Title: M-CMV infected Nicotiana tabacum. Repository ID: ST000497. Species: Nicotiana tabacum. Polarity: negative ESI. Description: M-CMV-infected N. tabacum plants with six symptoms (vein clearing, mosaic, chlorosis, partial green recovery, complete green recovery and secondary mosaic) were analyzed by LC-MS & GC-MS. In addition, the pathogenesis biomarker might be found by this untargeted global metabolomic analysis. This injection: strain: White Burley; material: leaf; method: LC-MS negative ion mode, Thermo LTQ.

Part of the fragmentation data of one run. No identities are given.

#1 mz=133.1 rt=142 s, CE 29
86.9 1; 88.0 1; 89.0 1; 100.9 1; 104.0 1; 112.9 1; 114.9 2; 115.9 1; 132.8 100

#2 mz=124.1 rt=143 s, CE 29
59.9 2; 61.7 100; 79.2 26; 79.8 60; 91.9 4; 92.8 3; 103.8 4; 104.8 12; 105.8 5; 123.8 22

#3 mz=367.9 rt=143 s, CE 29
178.9 8; 350.1 100

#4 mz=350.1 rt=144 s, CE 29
112.9 13; 118.9 14; 124.9 2; 130.8 6; 142.9 21; 148.9 5; 160.8 14; 170.1 9; 178.8 100

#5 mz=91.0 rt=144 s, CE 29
71.9 1; 90.8 100

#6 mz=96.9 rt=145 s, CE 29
52.7 4; 96.8 100

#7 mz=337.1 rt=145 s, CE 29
163.0 8; 173.0 11; 190.8 100; 191.9 5

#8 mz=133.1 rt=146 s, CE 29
114.8 2; 132.9 100

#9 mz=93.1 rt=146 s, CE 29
73.8 1; 92.8 100

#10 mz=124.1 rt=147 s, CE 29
61.7 100; 79.2 30; 79.9 50; 91.7 4; 93.0 2; 104.0 5; 104.9 11; 123.8 22

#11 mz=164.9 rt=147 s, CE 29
60.7 3; 73.9 6; 74.9 6; 78.7 100; 83.7 3; 88.9 4; 91.8 3; 93.0 4; 94.7 3; 100.9 4; 101.8 9; 102.8 4; 118.7 4; 119.8 3; 120.9 14; 131.9 4; 132.8 11; 135.8 8; 136.9 26; 146.8 15; 148.8 22; 165.0 38

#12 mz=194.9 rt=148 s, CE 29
164.8 100; 165.9 3
